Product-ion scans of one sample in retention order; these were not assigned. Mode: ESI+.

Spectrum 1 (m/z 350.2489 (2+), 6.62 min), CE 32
peak 52.614 I=13 | peak 84.081 I=85 | peak 98.097 I=23 | peak 112.112 I=85 | peak 127.122 I=17 | peak 129.138 I=87 | peak 176.092 I=33 | peak 199.136 I=27 | peak 213.152 I=16 | peak 217.121 I=100 | peak 218.869 I=22 | peak 227.224 I=18 | peak 231.161 I=44 | peak 281.221 I=25 | peak 291.193 I=14 | peak 317.212 I=15 | peak 322.916 I=18 | peak 329.263 I=16 | peak 332.238 I=16 | peak 341.241 I=42 | peak 341.746 I=24 | peak 347.259 I=20

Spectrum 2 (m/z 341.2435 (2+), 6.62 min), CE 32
peak 69.034 I=23 | peak 84.081 I=78 | peak 87.225 I=20 | peak 98.084 I=24 | peak 98.097 I=57 | peak 110.097 I=29 | peak 112.112 I=87 | peak 129.139 I=52 | peak 158.081 I=43 | peak 176.093 I=90 | peak 217.122 I=33 | peak 222.168 I=26 | peak 272.218 I=91 | peak 272.725 I=30 | peak 323.235 I=66 | peak 323.739 I=32 | peak 326.411 I=22 | peak 332.233 I=100 | peak 332.743 I=27 | peak 454.067 I=23 | peak 488.382 I=52

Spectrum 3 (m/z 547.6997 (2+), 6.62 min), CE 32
peak 84.045 I=58 | peak 84.081 I=65 | peak 86.097 I=24 | peak 101.071 I=40 | peak 102.055 I=16 | peak 110.072 I=91 | peak 115.051 I=23 | peak 129.070 I=14 | peak 129.102 I=100 | peak 136.076 I=21 | peak 145.061 I=14 | peak 157.061 I=18 | peak 159.089 I=14 | peak 202.083 I=15 | peak 204.134 I=24 | peak 216.099 I=12 | peak 239.154 I=12 | peak 240.138 I=21 | peak 460.257 I=12 | peak 547.692 I=18 | peak 633.076 I=28 | peak 633.327 I=17

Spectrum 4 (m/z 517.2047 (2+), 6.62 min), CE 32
peak 72.080 I=20 | peak 78.295 I=12 | peak 84.044 I=42 | peak 84.081 I=33 | peak 86.096 I=24 | peak 98.096 I=12 | peak 102.055 I=16 | peak 110.071 I=100 | peak 112.112 I=32 | peak 120.081 I=17 | peak 129.139 I=22 | peak 130.628 I=12 | peak 232.561 I=12 | peak 241.082 I=14 | peak 361.645 I=18 | peak 389.274 I=34 | peak 397.166 I=39

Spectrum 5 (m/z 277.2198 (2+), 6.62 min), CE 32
peak 58.065 I=24 | peak 84.080 I=36 | peak 95.086 I=22 | peak 98.096 I=13 | peak 112.112 I=100 | peak 124.992 I=12 | peak 129.139 I=79 | peak 143.001 I=11 | peak 190.874 I=11 | peak 203.222 I=34 | peak 205.126 I=13 | peak 208.884 I=19 | peak 209.164 I=45 | peak 218.868 I=30 | peak 235.168 I=25 | peak 236.875 I=17 | peak 249.101 I=11 | peak 261.227 I=17 | peak 262.886 I=15 | peak 262.982 I=19 | peak 268.217 I=15 | peak 268.723 I=31

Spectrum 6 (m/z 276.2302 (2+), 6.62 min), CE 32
peak 50.563 I=25 | peak 51.784 I=28 | peak 58.066 I=40 | peak 84.081 I=50 | peak 109.123 I=24 | peak 112.112 I=100 | peak 129.139 I=62 | peak 201.664 I=43 | peak 203.219 I=29 | peak 208.884 I=40 | peak 218.871 I=33 | peak 260.218 I=36 | peak 267.715 I=42 | peak 276.227 I=70

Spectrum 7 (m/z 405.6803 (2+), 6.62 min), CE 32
peak 84.081 I=62 | peak 105.358 I=61 | peak 193.229 I=65 | peak 302.776 I=100 | peak 677.809 I=66

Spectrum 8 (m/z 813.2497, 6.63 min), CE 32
peak 84.045 I=7 | peak 84.081 I=6 | peak 86.096 I=14 | peak 101.071 I=9 | peak 108.878 I=5 | peak 110.072 I=10 | peak 116.070 I=7 | peak 136.077 I=7 | peak 136.836 I=6 | peak 400.361 I=5 | peak 426.165 I=6 | peak 474.915 I=5 | peak 813.249 I=100

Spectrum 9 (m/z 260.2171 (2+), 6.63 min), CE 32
peak 55.054 I=6 | peak 58.065 I=25 | peak 83.086 I=12 | peak 84.081 I=26 | peak 98.097 I=12 | peak 112.112 I=46 | peak 121.088 I=8 | peak 138.626 I=6 | peak 173.131 I=11 | peak 201.659 I=100 | peak 202.162 I=22 | peak 210.173 I=44 | peak 210.675 I=10 | peak 219.138 I=11 | peak 242.699 I=13 | peak 251.209 I=7 | peak 251.704 I=56 | peak 252.205 I=14 | peak 260.218 I=77 | peak 291.208 I=13 | peak 391.293 I=7 | peak 462.367 I=7

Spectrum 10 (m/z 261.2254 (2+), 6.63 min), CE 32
peak 55.055 I=6 | peak 58.065 I=30 | peak 83.085 I=7 | peak 84.081 I=27 | peak 98.097 I=8 | peak 112.112 I=39 | peak 174.138 I=8 | peak 202.108 I=11 | peak 202.162 I=6 | peak 202.666 I=48 | peak 203.169 I=11 | peak 211.180 I=23 | peak 215.177 I=7 | peak 221.152 I=7 | peak 224.182 I=7 | peak 243.705 I=7 | peak 252.711 I=100 | peak 253.213 I=33 | peak 261.225 I=97 | peak 293.223 I=8 | peak 393.311 I=22 | peak 464.390 I=7

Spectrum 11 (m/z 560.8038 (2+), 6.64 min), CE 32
peak 84.044 I=14 | peak 84.081 I=15 | peak 86.096 I=86 | peak 102.055 I=12 | peak 129.102 I=38 | peak 136.076 I=35 | peak 147.077 I=12 | peak 185.165 I=22 | peak 197.129 I=19 | peak 209.092 I=11 | peak 215.139 I=100 | peak 225.125 I=16 | peak 226.120 I=22 | peak 243.135 I=77 | peak 338.207 I=24 | peak 356.219 I=25 | peak 389.211 I=16 | peak 503.254 I=19 | peak 649.294 I=13 | peak 666.321 I=53 | peak 765.390 I=23 | peak 878.475 I=13

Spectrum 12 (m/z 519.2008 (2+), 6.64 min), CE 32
peak 84.081 I=53 | peak 86.096 I=18 | peak 98.096 I=33 | peak 103.123 I=12 | peak 110.071 I=15 | peak 112.112 I=100 | peak 127.123 I=17 | peak 129.139 I=76 | peak 130.067 I=9 | peak 159.092 I=34 | peak 172.181 I=18 | peak 201.124 I=52 | peak 219.138 I=31 | peak 301.218 I=14 | peak 374.269 I=10 | peak 391.296 I=63 | peak 419.336 I=18 | peak 445.342 I=31 | peak 459.671 I=11 | peak 501.417 I=36 | peak 732.260 I=16 | peak 809.280 I=12

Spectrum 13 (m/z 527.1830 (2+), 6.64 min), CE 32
peak 84.081 I=9 | peak 86.097 I=14 | peak 110.071 I=22 | peak 130.066 I=15 | peak 132.080 I=7 | peak 159.092 I=40 | peak 201.122 I=11 | peak 253.092 I=8 | peak 259.095 I=6 | peak 272.105 I=12 | peak 329.617 I=9 | peak 365.607 I=9 | peak 374.613 I=9 | peak 424.148 I=13 | peak 467.655 I=17 | peak 469.664 I=9 | peak 476.660 I=14 | peak 477.160 I=6 | peak 496.156 I=9 | peak 518.183 I=43 | peak 518.682 I=25 | peak 527.181 I=100

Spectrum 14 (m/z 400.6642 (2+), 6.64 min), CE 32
peak 67.340 I=6 | peak 69.070 I=8 | peak 86.096 I=100 | peak 110.072 I=38 | peak 116.857 I=5 | peak 119.399 I=6 | peak 176.990 I=6 | peak 209.558 I=7 | peak 253.092 I=10 | peak 302.828 I=7 | peak 340.129 I=8 | peak 368.113 I=10 | peak 483.149 I=8 | peak 687.241 I=14

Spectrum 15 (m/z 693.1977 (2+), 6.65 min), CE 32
peak 101.071 I=2 | peak 110.071 I=9 | peak 120.081 I=2 | peak 129.102 I=6 | peak 130.049 I=1 | peak 136.076 I=3 | peak 147.077 I=1 | peak 173.411 I=1 | peak 682.327 I=2 | peak 688.332 I=2 | peak 688.570 I=2 | peak 688.831 I=2 | peak 689.082 I=2 | peak 689.338 I=2 | peak 693.196 I=100 | peak 1327.318 I=1 | peak 1345.383 I=3 | peak 1346.387 I=2 | peak 1347.398 I=1 | peak 1363.397 I=18 | peak 1364.397 I=14 | peak 1365.375 I=7

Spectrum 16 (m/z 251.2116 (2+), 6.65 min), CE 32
peak 84.081 I=15 | peak 98.097 I=27 | peak 98.985 I=10 | peak 112.112 I=34 | peak 161.909 I=8 | peak 174.953 I=8 | peak 188.968 I=56 | peak 201.659 I=63 | peak 204.964 I=9 | peak 206.980 I=100 | peak 215.933 I=8 | peak 218.981 I=54 | peak 219.140 I=9 | peak 220.996 I=13 | peak 232.997 I=8 | peak 236.947 I=8 | peak 236.991 I=76 | peak 242.700 I=14 | peak 243.200 I=8 | peak 251.213 I=19 | peak 291.206 I=9 | peak 302.786 I=11

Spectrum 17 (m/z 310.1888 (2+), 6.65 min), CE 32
peak 60.730 I=11 | peak 70.065 I=17 | peak 75.962 I=13 | peak 84.081 I=16 | peak 110.072 I=31 | peak 156.078 I=16 | peak 218.864 I=12 | peak 255.178 I=35 | peak 255.674 I=13 | peak 264.184 I=31 | peak 264.872 I=15 | peak 278.181 I=24 | peak 287.187 I=100 | peak 287.689 I=21 | peak 296.913 I=19

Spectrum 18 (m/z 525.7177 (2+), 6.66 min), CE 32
peak 84.044 I=51 | peak 84.081 I=44 | peak 86.096 I=68 | peak 106.050 I=26 | peak 110.071 I=73 | peak 114.885 I=20 | peak 120.081 I=100 | peak 129.103 I=44 | peak 136.076 I=27 | peak 261.061 I=83 | peak 302.792 I=28 | peak 349.113 I=34 | peak 656.545 I=21 | peak 908.628 I=21

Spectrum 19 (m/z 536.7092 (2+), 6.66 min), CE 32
peak 84.045 I=29 | peak 84.081 I=34 | peak 86.097 I=45 | peak 102.055 I=21 | peak 110.072 I=34 | peak 112.112 I=84 | peak 129.103 I=16 | peak 129.139 I=100 | peak 130.050 I=11 | peak 136.076 I=42 | peak 137.079 I=10 | peak 147.077 I=12 | peak 203.224 I=8 | peak 217.122 I=25 | peak 235.141 I=22 | peak 236.147 I=10 | peak 263.138 I=8 | peak 463.351 I=36 | peak 536.715 I=11 | peak 567.295 I=7 | peak 647.684 I=8 | peak 724.703 I=8

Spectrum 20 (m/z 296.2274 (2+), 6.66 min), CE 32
peak 73.047 I=3 | peak 84.081 I=5 | peak 85.029 I=6 | peak 112.113 I=5 | peak 135.046 I=2 | peak 165.057 I=2 | peak 195.876 I=4 | peak 201.867 I=2 | peak 225.885 I=2 | peak 237.081 I=2 | peak 263.901 I=2 | peak 265.020 I=5 | peak 265.722 I=2 | peak 274.233 I=4 | peak 281.051 I=20 | peak 281.916 I=4 | peak 283.030 I=18 | peak 285.048 I=2 | peak 287.716 I=6 | peak 288.216 I=4 | peak 296.228 I=10 | peak 299.062 I=100

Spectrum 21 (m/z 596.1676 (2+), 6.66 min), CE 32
peak 84.045 I=4 | peak 84.081 I=2 | peak 86.097 I=7 | peak 101.071 I=2 | peak 102.055 I=2 | peak 110.071 I=2 | peak 129.103 I=2 | peak 131.119 I=1 | peak 136.076 I=10 | peak 137.081 I=1 | peak 203.104 I=1 | peak 231.098 I=1 | peak 235.145 I=4 | peak 242.151 I=1 | peak 263.139 I=1 | peak 596.168 I=100 | peak 706.377 I=2 | peak 938.488 I=1 | peak 1151.343 I=2 | peak 1169.356 I=20 | peak 1170.333 I=13 | peak 1171.318 I=1

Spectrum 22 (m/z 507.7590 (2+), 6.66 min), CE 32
peak 74.061 I=9 | peak 84.045 I=11 | peak 86.097 I=27 | peak 88.039 I=9 | peak 102.055 I=25 | peak 110.071 I=33 | peak 120.066 I=29 | peak 129.103 I=19 | peak 130.067 I=16 | peak 156.103 I=12 | peak 159.093 I=11 | peak 201.123 I=100 | peak 229.118 I=11 | peak 241.083 I=9 | peak 253.091 I=16 | peak 259.092 I=10 | peak 261.158 I=10 | peak 332.193 I=21 | peak 431.259 I=12 | peak 471.169 I=14 | peak 482.162 I=16 | peak 787.298 I=17

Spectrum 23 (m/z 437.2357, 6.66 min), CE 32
peak 59.889 I=1 | peak 72.081 I=1 | peak 84.081 I=1 | peak 110.071 I=1 | peak 135.044 I=1 | peak 302.806 I=1 | peak 437.235 I=100

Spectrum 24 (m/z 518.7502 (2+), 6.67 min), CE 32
peak 84.044 I=7 | peak 84.081 I=51 | peak 86.096 I=8 | peak 98.097 I=23 | peak 102.055 I=12 | peak 103.123 I=8 | peak 112.112 I=72 | peak 127.123 I=17 | peak 129.105 I=13 | peak 129.139 I=61 | peak 157.101 I=7 | peak 172.181 I=12 | peak 201.125 I=12 | peak 219.137 I=21 | peak 301.222 I=9 | peak 374.269 I=8 | peak 391.295 I=54 | peak 419.334 I=18 | peak 438.237 I=8 | peak 445.342 I=24 | peak 501.417 I=32 | peak 518.750 I=100

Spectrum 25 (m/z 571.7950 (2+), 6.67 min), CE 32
peak 84.045 I=10 | peak 84.081 I=6 | peak 86.097 I=15 | peak 102.056 I=4 | peak 110.071 I=14 | peak 129.103 I=7 | peak 145.061 I=8 | peak 157.097 I=24 | peak 167.082 I=7 | peak 185.092 I=32 | peak 197.129 I=7 | peak 215.139 I=5 | peak 224.105 I=13 | peak 232.095 I=10 | peak 250.104 I=7 | peak 322.173 I=6 | peak 329.145 I=24 | peak 347.156 I=100 | peak 348.155 I=11 | peak 448.221 I=6 | peak 553.265 I=15 | peak 571.798 I=8

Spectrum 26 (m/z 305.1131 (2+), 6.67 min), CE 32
peak 58.065 I=44 | peak 60.045 I=38 | peak 84.044 I=25 | peak 84.081 I=54 | peak 112.112 I=52 | peak 139.111 I=41 | peak 209.678 I=19 | peak 218.870 I=43 | peak 220.885 I=28 | peak 244.714 I=37 | peak 253.226 I=35 | peak 259.143 I=80 | peak 261.597 I=37 | peak 265.721 I=72 | peak 266.222 I=20 | peak 274.232 I=100 | peak 274.731 I=26 | peak 296.108 I=30 | peak 296.226 I=25 | peak 296.722 I=41 | peak 409.355 I=16 | peak 492.169 I=18

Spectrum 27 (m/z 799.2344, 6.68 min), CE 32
peak 67.087 I=8 | peak 86.097 I=12 | peak 90.878 I=8 | peak 110.070 I=17 | peak 129.101 I=11 | peak 561.293 I=10 | peak 799.237 I=100

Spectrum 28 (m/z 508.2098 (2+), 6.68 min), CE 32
peak 74.060 I=10 | peak 84.045 I=12 | peak 86.096 I=38 | peak 88.039 I=10 | peak 102.055 I=32 | peak 110.072 I=40 | peak 120.066 I=29 | peak 129.102 I=26 | peak 130.066 I=16 | peak 147.113 I=10 | peak 156.103 I=13 | peak 201.124 I=100 | peak 229.118 I=10 | peak 241.082 I=11 | peak 253.091 I=14 | peak 259.092 I=10 | peak 261.157 I=9 | peak 332.192 I=21 | peak 431.258 I=15 | peak 471.178 I=14 | peak 482.164 I=9 | peak 787.309 I=17

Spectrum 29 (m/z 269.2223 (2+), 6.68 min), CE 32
peak 58.065 I=6 | peak 84.081 I=10 | peak 112.112 I=62 | peak 123.042 I=5 | peak 123.081 I=6 | peak 129.139 I=100 | peak 130.143 I=8 | peak 133.065 I=8 | peak 171.118 I=7 | peak 199.113 I=13 | peak 201.660 I=8 | peak 203.223 I=60 | peak 210.173 I=11 | peak 217.123 I=59 | peak 218.125 I=6 | peak 219.179 I=6 | peak 251.207 I=6 | peak 251.700 I=7 | peak 260.214 I=10 | peak 260.712 I=9 | peak 269.221 I=20 | peak 317.209 I=5

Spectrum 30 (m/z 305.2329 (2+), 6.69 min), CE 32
peak 58.066 I=47 | peak 60.045 I=29 | peak 84.045 I=19 | peak 84.081 I=61 | peak 98.097 I=20 | peak 112.112 I=73 | peak 139.111 I=50 | peak 185.060 I=18 | peak 202.872 I=27 | peak 209.676 I=20 | peak 218.869 I=61 | peak 220.884 I=35 | peak 244.715 I=24 | peak 253.228 I=47 | peak 259.144 I=82 | peak 261.596 I=23 | peak 265.718 I=74 | peak 266.223 I=28 | peak 274.232 I=100 | peak 274.735 I=56 | peak 296.720 I=35 | peak 305.235 I=91

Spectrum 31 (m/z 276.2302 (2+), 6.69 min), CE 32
peak 58.065 I=31 | peak 83.085 I=11 | peak 84.081 I=42 | peak 98.096 I=8 | peak 112.112 I=43 | peak 129.139 I=13 | peak 196.680 I=7 | peak 201.658 I=48 | peak 210.172 I=24 | peak 218.869 I=8 | peak 230.136 I=8 | peak 242.699 I=18 | peak 251.705 I=42 | peak 252.205 I=13 | peak 258.712 I=9 | peak 260.217 I=38 | peak 260.718 I=9 | peak 267.718 I=42 | peak 268.220 I=12 | peak 276.232 I=100 | peak 291.205 I=8 | peak 391.300 I=8

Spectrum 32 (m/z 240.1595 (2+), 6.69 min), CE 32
peak 73.096 I=19 | peak 84.081 I=37 | peak 129.466 I=22 | peak 153.992 I=25 | peak 173.115 I=25 | peak 181.918 I=65 | peak 199.927 I=34 | peak 200.155 I=64 | peak 209.159 I=22 | peak 222.152 I=100 | peak 222.651 I=23 | peak 226.042 I=97 | peak 227.023 I=57 | peak 229.000 I=50 | peak 231.157 I=32 | peak 242.036 I=38 | peak 243.019 I=24 | peak 302.843 I=24

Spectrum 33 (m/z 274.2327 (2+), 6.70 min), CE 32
peak 52.241 I=22 | peak 58.065 I=31 | peak 76.650 I=22 | peak 84.081 I=93 | peak 95.086 I=28 | peak 98.096 I=31 | peak 112.112 I=75 | peak 121.029 I=30 | peak 139.112 I=70 | peak 167.035 I=48 | peak 183.912 I=27 | peak 203.912 I=40 | peak 208.879 I=22 | peak 217.894 I=25 | peak 242.933 I=27 | peak 243.707 I=23 | peak 256.092 I=36 | peak 259.905 I=50 | peak 260.900 I=45 | peak 265.720 I=93 | peak 266.220 I=26 | peak 274.232 I=100

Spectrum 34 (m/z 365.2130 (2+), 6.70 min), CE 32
peak 64.050 I=16 | peak 84.081 I=69 | peak 112.113 I=98 | peak 127.124 I=27 | peak 129.138 I=100 | peak 227.222 I=49 | peak 239.223 I=22 | peak 329.256 I=50 | peak 336.931 I=32

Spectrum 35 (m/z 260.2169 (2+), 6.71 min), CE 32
peak 58.066 I=1 | peak 60.081 I=10 | peak 71.086 I=1 | peak 84.081 I=1 | peak 85.028 I=100 | peak 98.097 I=1 | peak 99.080 I=5 | peak 112.112 I=3 | peak 144.102 I=3 | peak 201.112 I=29 | peak 201.660 I=6 | peak 202.162 I=1 | peak 210.173 I=3 | peak 251.703 I=3

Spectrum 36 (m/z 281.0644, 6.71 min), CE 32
peak 73.047 I=7 | peak 81.069 I=6 | peak 123.043 I=7 | peak 197.895 I=7 | peak 208.882 I=10 | peak 223.094 I=20 | peak 234.949 I=9 | peak 238.951 I=12 | peak 248.972 I=10 | peak 265.020 I=17 | peak 266.927 I=10 | peak 266.998 I=22 | peak 281.062 I=100

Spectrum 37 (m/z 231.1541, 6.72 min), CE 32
peak 84.081 I=45 | peak 84.960 I=54 | peak 112.112 I=25 | peak 136.904 I=26 | peak 144.998 I=33 | peak 159.014 I=20 | peak 170.915 I=33 | peak 171.011 I=22 | peak 183.912 I=64 | peak 184.972 I=20 | peak 185.007 I=29 | peak 185.060 I=37 | peak 188.926 I=27 | peak 192.911 I=28 | peak 198.984 I=33 | peak 199.023 I=49 | peak 201.923 I=24 | peak 203.017 I=43 | peak 213.053 I=29 | peak 217.035 I=100 | peak 217.952 I=22 | peak 222.151 I=45

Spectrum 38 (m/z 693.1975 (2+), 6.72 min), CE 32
peak 101.071 I=23 | peak 110.072 I=100 | peak 120.081 I=24 | peak 129.102 I=66 | peak 130.050 I=34 | peak 136.075 I=42 | peak 147.076 I=33 | peak 223.108 I=38 | peak 251.104 I=20 | peak 430.184 I=14 | peak 480.703 I=13 | peak 494.705 I=18 | peak 551.253 I=13 | peak 625.308 I=13 | peak 656.325 I=14 | peak 688.593 I=21 | peak 688.828 I=24 | peak 689.097 I=14 | peak 689.336 I=14 | peak 1345.422 I=14 | peak 1363.406 I=80 | peak 1364.387 I=41

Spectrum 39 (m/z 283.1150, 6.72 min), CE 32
peak 84.080 I=25 | peak 209.078 I=100 | peak 224.098 I=67 | peak 267.001 I=34 | peak 268.922 I=40 | peak 268.981 I=67 | peak 283.117 I=97

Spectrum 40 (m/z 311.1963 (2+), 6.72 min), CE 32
peak 84.081 I=7 | peak 110.071 I=19 | peak 112.112 I=7 | peak 146.973 I=4 | peak 218.868 I=5 | peak 219.151 I=4 | peak 238.172 I=4 | peak 247.181 I=10 | peak 256.186 I=35 | peak 256.685 I=12 | peak 265.191 I=31 | peak 265.695 I=13 | peak 274.694 I=5 | peak 279.189 I=25 | peak 279.687 I=11 | peak 284.878 I=5 | peak 288.194 I=90 | peak 288.697 I=27 | peak 296.919 I=9 | peak 302.191 I=12 | peak 311.200 I=100 | peak 401.366 I=4

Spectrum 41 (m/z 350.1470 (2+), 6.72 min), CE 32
peak 72.080 I=15 | peak 74.060 I=5 | peak 84.044 I=4 | peak 86.097 I=3 | peak 102.055 I=5 | peak 120.081 I=3 | peak 235.103 I=5 | peak 269.614 I=5 | peak 291.108 I=4 | peak 292.615 I=38 | peak 293.117 I=8 | peak 299.627 I=5 | peak 310.619 I=4 | peak 314.631 I=7 | peak 326.065 I=3 | peak 328.134 I=100 | peak 328.224 I=5 | peak 328.635 I=28 | peak 354.059 I=3 | peak 469.197 I=6 | peak 485.155 I=5 | peak 584.217 I=6

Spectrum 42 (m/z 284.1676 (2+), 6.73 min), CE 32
peak 51.193 I=12 | peak 51.400 I=12 | peak 52.310 I=14 | peak 58.242 I=14 | peak 67.055 I=18 | peak 84.081 I=23 | peak 84.960 I=15 | peak 95.086 I=57 | peak 101.024 I=15 | peak 110.073 I=20 | peak 234.149 I=100 | peak 234.651 I=22 | peak 242.931 I=15 | peak 243.156 I=83 | peak 243.652 I=19 | peak 252.158 I=22 | peak 257.154 I=16 | peak 266.159 I=25 | peak 286.009 I=28 | peak 330.279 I=16

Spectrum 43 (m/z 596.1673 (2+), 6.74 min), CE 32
peak 84.045 I=13 | peak 84.081 I=5 | peak 86.097 I=16 | peak 101.071 I=6 | peak 102.055 I=8 | peak 110.072 I=10 | peak 129.102 I=7 | peak 130.049 I=5 | peak 136.076 I=32 | peak 147.077 I=7 | peak 185.165 I=4 | peak 215.140 I=3 | peak 231.098 I=4 | peak 235.145 I=7 | peak 320.126 I=4 | peak 338.137 I=3 | peak 596.167 I=100 | peak 724.858 I=3 | peak 725.112 I=3 | peak 776.059 I=3 | peak 1169.359 I=19 | peak 1170.319 I=12

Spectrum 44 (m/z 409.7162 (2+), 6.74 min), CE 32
peak 84.080 I=22 | peak 86.096 I=100 | peak 88.039 I=7 | peak 91.533 I=4 | peak 97.099 I=4 | peak 97.750 I=4 | peak 129.103 I=22 | peak 130.050 I=5 | peak 132.102 I=54 | peak 202.875 I=5 | peak 203.067 I=5 | peak 205.099 I=5 | peak 302.807 I=8 | peak 330.172 I=12 | peak 368.413 I=11 | peak 398.141 I=5 | peak 459.217 I=6 | peak 574.248 I=20 | peak 687.339 I=6 | peak 815.120 I=6

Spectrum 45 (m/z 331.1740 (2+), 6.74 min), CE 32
peak 60.856 I=11 | peak 72.081 I=100 | peak 86.097 I=14 | peak 90.055 I=75 | peak 98.985 I=13 | peak 112.113 I=13 | peak 133.281 I=13 | peak 182.670 I=10 | peak 203.102 I=53 | peak 231.098 I=66 | peak 248.135 I=12 | peak 360.141 I=50 | peak 473.222 I=19

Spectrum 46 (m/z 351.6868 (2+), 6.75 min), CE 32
peak 72.081 I=75 | peak 84.044 I=7 | peak 86.097 I=36 | peak 87.055 I=22 | peak 88.039 I=9 | peak 102.055 I=6 | peak 112.112 I=6 | peak 133.061 I=100 | peak 133.083 I=7 | peak 215.102 I=5 | peak 218.871 I=8 | peak 219.137 I=5 | peak 231.096 I=16 | peak 241.083 I=15 | peak 259.092 I=35 | peak 326.174 I=6 | peak 329.138 I=7 | peak 336.938 I=7 | peak 354.165 I=16 | peak 372.177 I=20 | peak 425.243 I=8 | peak 471.243 I=7

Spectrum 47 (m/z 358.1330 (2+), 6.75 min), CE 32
peak 55.089 I=10 | peak 66.710 I=11 | peak 70.065 I=14 | peak 72.081 I=57 | peak 74.060 I=20 | peak 86.096 I=100 | peak 110.627 I=11 | peak 116.071 I=70 | peak 125.507 I=11 | peak 133.597 I=12 | peak 187.239 I=11 | peak 212.996 I=16 | peak 229.157 I=18 | peak 243.134 I=48 | peak 315.304 I=11 | peak 324.023 I=16 | peak 336.118 I=41 | peak 336.627 I=16

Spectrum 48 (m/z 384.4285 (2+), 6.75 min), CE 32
peak 112.378 I=13 | peak 165.003 I=13 | peak 190.872 I=22 | peak 196.393 I=12 | peak 201.864 I=23 | peak 202.872 I=38 | peak 203.880 I=26 | peak 208.884 I=34 | peak 218.868 I=27 | peak 220.882 I=26 | peak 276.947 I=24 | peak 294.955 I=28 | peak 304.941 I=17 | peak 308.938 I=33 | peak 322.951 I=33 | peak 368.416 I=100 | peak 368.917 I=68 | peak 419.857 I=15 | peak 467.905 I=26

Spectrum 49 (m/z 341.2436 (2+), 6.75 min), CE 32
peak 84.081 I=60 | peak 98.097 I=48 | peak 110.096 I=31 | peak 112.112 I=62 | peak 129.139 I=38 | peak 176.093 I=47 | peak 186.882 I=26 | peak 221.148 I=32 | peak 272.221 I=89 | peak 314.227 I=44 | peak 323.236 I=33 | peak 332.239 I=100

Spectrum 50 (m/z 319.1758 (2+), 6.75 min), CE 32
peak 84.045 I=61 | peak 84.082 I=17 | peak 102.055 I=39 | peak 110.071 I=80 | peak 156.077 I=77 | peak 159.116 I=31 | peak 202.874 I=63 | peak 218.870 I=63 | peak 220.885 I=66 | peak 221.104 I=53 | peak 249.097 I=86 | peak 267.108 I=82 | peak 271.207 I=20 | peak 283.156 I=21 | peak 289.216 I=92 | peak 292.160 I=100 | peak 292.663 I=37 | peak 301.160 I=28 | peak 304.947 I=30 | peak 309.684 I=33 | peak 310.181 I=20 | peak 322.954 I=46

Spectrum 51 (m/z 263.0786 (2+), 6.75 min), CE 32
peak 60.511 I=3 | peak 68.601 I=3 | peak 70.065 I=4 | peak 84.045 I=5 | peak 84.960 I=16 | peak 113.966 I=3 | peak 116.071 I=100 | peak 120.081 I=72 | peak 137.617 I=4 | peak 143.002 I=4 | peak 174.900 I=17 | peak 192.912 I=9 | peak 203.673 I=4 | peak 208.884 I=8 | peak 220.904 I=4 | peak 230.890 I=5 | peak 248.901 I=24 | peak 248.969 I=25 | peak 254.219 I=4 | peak 263.081 I=9 | peak 266.911 I=5 | peak 302.794 I=5

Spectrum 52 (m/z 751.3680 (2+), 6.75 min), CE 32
peak 110.072 I=45 | peak 122.798 I=10 | peak 129.102 I=22 | peak 136.076 I=26 | peak 147.075 I=10 | peak 159.048 I=20 | peak 184.107 I=13 | peak 185.165 I=19 | peak 217.083 I=20 | peak 223.109 I=28 | peak 245.077 I=30 | peak 251.103 I=10 | peak 274.092 I=10 | peak 284.131 I=11 | peak 358.161 I=20 | peak 376.479 I=10 | peak 745.037 I=12 | peak 745.342 I=14 | peak 746.050 I=14 | peak 746.359 I=17 | peak 751.366 I=100 | peak 804.381 I=12

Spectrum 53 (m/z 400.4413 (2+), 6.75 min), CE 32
peak 58.893 I=65 | peak 203.879 I=72 | peak 218.871 I=82 | peak 220.886 I=100 | peak 271.141 I=69 | peak 322.954 I=81

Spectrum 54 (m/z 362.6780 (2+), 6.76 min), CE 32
peak 72.081 I=76 | peak 84.045 I=38 | peak 86.097 I=100 | peak 102.055 I=21 | peak 133.061 I=65 | peak 155.042 I=42 | peak 185.166 I=18 | peak 231.099 I=11 | peak 241.082 I=13 | peak 249.125 I=15 | peak 254.111 I=89 | peak 263.067 I=13 | peak 326.172 I=16 | peak 347.866 I=12 | peak 353.181 I=40 | peak 354.166 I=45 | peak 376.150 I=11 | peak 394.710 I=10 | peak 425.237 I=21 | peak 453.234 I=27 | peak 466.263 I=18 | peak 546.283 I=11

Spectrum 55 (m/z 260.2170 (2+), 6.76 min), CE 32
peak 55.054 I=7 | peak 58.066 I=22 | peak 83.086 I=12 | peak 84.081 I=19 | peak 85.029 I=33 | peak 98.096 I=10 | peak 112.112 I=41 | peak 121.089 I=8 | peak 129.138 I=6 | peak 173.130 I=12 | peak 201.111 I=11 | peak 201.659 I=100 | peak 202.161 I=18 | peak 210.173 I=46 | peak 210.674 I=8 | peak 219.138 I=10 | peak 242.700 I=9 | peak 251.704 I=47 | peak 252.206 I=12 | peak 260.217 I=46 | peak 291.206 I=12 | peak 391.294 I=6

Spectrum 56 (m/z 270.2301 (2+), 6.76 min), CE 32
peak 58.066 I=8 | peak 66.373 I=6 | peak 67.381 I=6 | peak 84.081 I=11 | peak 84.960 I=9 | peak 93.070 I=7 | peak 112.112 I=56 | peak 120.171 I=6 | peak 129.139 I=100 | peak 130.142 I=10 | peak 135.082 I=10 | peak 150.100 I=7 | peak 173.133 I=10 | peak 201.128 I=9 | peak 203.223 I=67 | peak 204.226 I=16 | peak 219.138 I=70 | peak 228.915 I=9 | peak 256.907 I=18 | peak 270.232 I=8 | peak 432.192 I=7

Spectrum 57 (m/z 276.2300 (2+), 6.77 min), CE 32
peak 58.065 I=39 | peak 68.109 I=13 | peak 84.081 I=57 | peak 95.085 I=22 | peak 112.112 I=68 | peak 129.139 I=16 | peak 140.736 I=15 | peak 201.661 I=56 | peak 208.882 I=20 | peak 218.869 I=33 | peak 234.650 I=42 | peak 235.153 I=17 | peak 242.698 I=21 | peak 243.654 I=39 | peak 251.705 I=20 | peak 252.203 I=17 | peak 258.708 I=18 | peak 260.217 I=47 | peak 262.890 I=15 | peak 267.715 I=49 | peak 276.234 I=100 | peak 513.697 I=12

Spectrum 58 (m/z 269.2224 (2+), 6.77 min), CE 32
peak 51.169 I=8 | peak 74.122 I=8 | peak 81.070 I=11 | peak 84.081 I=22 | peak 112.112 I=59 | peak 129.139 I=100 | peak 129.201 I=8 | peak 157.102 I=9 | peak 181.084 I=11 | peak 203.224 I=61 | peak 204.226 I=9 | peak 217.122 I=18 | peak 241.960 I=10 | peak 251.200 I=14 | peak 251.705 I=16 | peak 260.217 I=16 | peak 260.713 I=16 | peak 299.198 I=11 | peak 317.212 I=16 | peak 435.039 I=8

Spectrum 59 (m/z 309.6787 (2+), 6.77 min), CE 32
peak 76.829 I=10 | peak 84.045 I=20 | peak 84.081 I=13 | peak 110.072 I=32 | peak 130.050 I=53 | peak 156.078 I=22 | peak 190.875 I=16 | peak 204.636 I=37 | peak 208.883 I=25 | peak 218.869 I=23 | peak 227.638 I=25 | peak 236.878 I=11 | peak 246.161 I=10 | peak 262.893 I=22 | peak 263.898 I=12 | peak 269.158 I=12 | peak 286.674 I=43 | peak 287.174 I=13 | peak 295.910 I=12 | peak 302.763 I=12 | peak 309.677 I=100 | peak 334.241 I=16

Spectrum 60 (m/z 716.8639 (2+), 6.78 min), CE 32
peak 101.071 I=9 | peak 102.055 I=14 | peak 110.072 I=18 | peak 129.067 I=7 | peak 129.102 I=9 | peak 131.118 I=8 | peak 136.076 I=100 | peak 137.079 I=14 | peak 147.077 I=21 | peak 175.072 I=8 | peak 185.165 I=8 | peak 231.098 I=9 | peak 235.144 I=15 | peak 320.124 I=15 | peak 338.135 I=7 | peak 752.870 I=7 | peak 753.125 I=10 | peak 757.375 I=7 | peak 785.641 I=25 | peak 785.905 I=17 | peak 810.409 I=11 | peak 966.811 I=13

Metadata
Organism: Homo sapiens
Instrument: Thermo Q Exactive HF-X Orbitrap
Material: seminal plasma
Birth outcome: Not-live birth
Clinical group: low semen quality
Sample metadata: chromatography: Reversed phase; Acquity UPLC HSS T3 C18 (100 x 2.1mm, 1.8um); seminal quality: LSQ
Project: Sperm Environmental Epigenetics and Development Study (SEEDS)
